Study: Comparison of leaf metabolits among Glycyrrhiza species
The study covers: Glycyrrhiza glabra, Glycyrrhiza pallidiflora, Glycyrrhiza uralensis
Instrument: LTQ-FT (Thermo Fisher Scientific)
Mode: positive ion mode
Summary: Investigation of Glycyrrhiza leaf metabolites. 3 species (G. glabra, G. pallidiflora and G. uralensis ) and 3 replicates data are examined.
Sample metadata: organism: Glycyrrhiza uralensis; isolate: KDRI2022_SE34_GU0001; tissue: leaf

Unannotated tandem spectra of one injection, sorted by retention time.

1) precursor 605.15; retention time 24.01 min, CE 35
tall, 50-100% at m/z 587.14.
medium, 15-50% at m/z 443.17 569.19.
short, 0-15% at m/z 407.21 425.18 467.15 485.09 497.11 509.09 515.24 527.18 539.24 545.23 551.12.

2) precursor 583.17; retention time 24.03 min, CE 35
tall, 50-100% at m/z 547.08 565.18.
medium, 15-50% at m/z 529.09.
short, 0-15% at m/z 411.22 421.35 445.10 457.21 462.97 469.11 475.07 480.99 492.68 499.16 511.16.

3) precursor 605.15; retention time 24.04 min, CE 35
tall, 50-100% at m/z 587.16.
medium, 15-50% at m/z 443.15 569.13.
short, 0-15% at m/z 407.23 425.17 467.19 485.15 497.17 509.09 515.13 527.25 539.20 545.21 551.19.

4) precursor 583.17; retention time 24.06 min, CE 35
tall, 50-100% at m/z 547.07 565.04.
short, 0-15% at m/z 411.13 421.20 432.96 445.13 457.24 462.96 469.21 475.03 480.98 499.05 511.12 529.17.

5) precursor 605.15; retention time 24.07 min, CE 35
tall, 50-100% at m/z 587.16.
medium, 15-50% at m/z 443.24 569.14.
short, 0-15% at m/z 407.23 425.14 467.12 485.22 497.13 509.14 515.14 527.14 539.20 545.22 551.17.

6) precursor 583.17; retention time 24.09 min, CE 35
tall, 50-100% at m/z 547.08 565.08.
medium, 15-50% at m/z 529.18.
short, 0-15% at m/z 411.08 421.16 427.09 444.96 457.16 462.98 475.11 481.23 499.07 511.16 533.33.

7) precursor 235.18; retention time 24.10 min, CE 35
tall, 50-100% at m/z 86.09.

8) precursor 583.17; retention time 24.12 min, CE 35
tall, 50-100% at m/z 547.17 565.07.
medium, 15-50% at m/z 421.20.
short, 0-15% at m/z 396.40 445.15 457.32 462.98 475.22 481.16 492.53 511.10 528.99 539.34 566.31.

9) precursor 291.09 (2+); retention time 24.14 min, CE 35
tall, 50-100% at m/z 123.06 139.07.
medium, 15-50% at m/z 151.14 165.03 273.03.
short, 0-15% at m/z 147.04 169.12.

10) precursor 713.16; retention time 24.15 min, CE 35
tall, 50-100% at m/z 303.11.
medium, 15-50% at m/z 465.04.
short, 0-15% at m/z 345.18 369.05 411.09 447.07 515.07 533.13 550.99.

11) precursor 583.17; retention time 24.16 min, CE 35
tall, 50-100% at m/z 547.17 565.11.
medium, 15-50% at m/z 529.22.
short, 0-15% at m/z 396.27 421.08 439.35 445.13 457.19 475.15 481.04 499.23 511.24 539.35 551.28.

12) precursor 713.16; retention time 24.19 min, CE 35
tall, 50-100% at m/z 303.12.
medium, 15-50% at m/z 465.00.
short, 0-15% at m/z 327.27 345.17 369.11 411.12 447.15 533.12 551.06.

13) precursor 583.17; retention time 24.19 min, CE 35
tall, 50-100% at m/z 547.17 565.06.
short, 0-15% at m/z 396.28 406.21 421.04 429.82 445.17 457.24 469.06 475.12 492.46 499.07 511.08 529.08.

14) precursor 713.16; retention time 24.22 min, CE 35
tall, 50-100% at m/z 303.09.
medium, 15-50% at m/z 465.05.
short, 0-15% at m/z 327.07 345.08 369.12 411.15 447.23 515.16 533.18 550.98.

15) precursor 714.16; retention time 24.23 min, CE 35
tall, 50-100% at m/z 303.10.
medium, 15-50% at m/z 304.14 465.06 466.04.
short, 0-15% at m/z 345.08 346.21 411.17 447.14 515.15 533.11 534.12 551.01 552.09.

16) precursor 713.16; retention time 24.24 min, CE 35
tall, 50-100% at m/z 303.11.
medium, 15-50% at m/z 465.06.
short, 0-15% at m/z 327.10 345.06 369.08 411.16 447.19 515.04 533.18 550.99.

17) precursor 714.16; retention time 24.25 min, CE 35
tall, 50-100% at m/z 303.13.
medium, 15-50% at m/z 304.12 465.01 466.03.
short, 0-15% at m/z 327.14 345.08 346.16 369.17 411.18 447.11 533.08 534.12 551.01 552.08.

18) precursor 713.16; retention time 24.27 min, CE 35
tall, 50-100% at m/z 303.09.
medium, 15-50% at m/z 465.04.
short, 0-15% at m/z 345.09 369.11 411.15 447.18 515.11 533.14 551.00.

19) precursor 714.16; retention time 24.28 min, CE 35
tall, 50-100% at m/z 303.11.
medium, 15-50% at m/z 304.14 465.01.
short, 0-15% at m/z 327.15 345.10 346.19 411.09 447.13 466.04 515.04 533.04 534.15 550.99 552.02.

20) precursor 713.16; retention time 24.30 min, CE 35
tall, 50-100% at m/z 303.07.
medium, 15-50% at m/z 465.04.
short, 0-15% at m/z 345.09 369.18 411.22 447.12 515.09 533.11 551.08.

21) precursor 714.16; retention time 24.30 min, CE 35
tall, 50-100% at m/z 303.12.
medium, 15-50% at m/z 304.12 465.07 466.12 551.04.
short, 0-15% at m/z 345.10 346.10 369.23 411.19 447.14 515.10 533.11 534.12 552.04.

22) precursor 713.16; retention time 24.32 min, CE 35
tall, 50-100% at m/z 303.10.
medium, 15-50% at m/z 465.04.
short, 0-15% at m/z 327.16 345.07 411.21 447.10 515.16 533.14 551.00.

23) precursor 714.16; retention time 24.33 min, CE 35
tall, 50-100% at m/z 303.12.
medium, 15-50% at m/z 304.20 465.03 466.01.
short, 0-15% at m/z 257.19 345.14 346.10 369.16 447.09 515.07 533.06 534.08 551.03 552.10.

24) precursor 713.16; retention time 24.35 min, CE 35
tall, 50-100% at m/z 303.11.
medium, 15-50% at m/z 465.04.
short, 0-15% at m/z 327.20 345.09 369.22 411.22 447.19 515.07 533.14 551.01.

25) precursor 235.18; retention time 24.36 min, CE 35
tall, 50-100% at m/z 86.07.

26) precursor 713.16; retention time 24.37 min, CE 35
tall, 50-100% at m/z 303.07.
medium, 15-50% at m/z 465.05.
short, 0-15% at m/z 345.10 369.14 411.14 447.22 515.07 533.16 551.06.

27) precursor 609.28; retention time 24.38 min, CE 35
tall, 50-100% at m/z 397.23 448.20.
medium, 15-50% at m/z 577.25.
short, 0-15% at m/z 174.16 195.10 224.25 236.18 336.22 365.25 368.19 434.25 436.15 591.31 592.24.

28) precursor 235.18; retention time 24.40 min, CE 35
tall, 50-100% at m/z 86.07.

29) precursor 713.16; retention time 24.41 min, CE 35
tall, 50-100% at m/z 303.08 465.04.
short, 0-15% at m/z 327.14 345.07 369.09 411.18 447.16 515.19 533.07 550.97.

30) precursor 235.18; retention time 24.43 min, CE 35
tall, 50-100% at m/z 86.08.
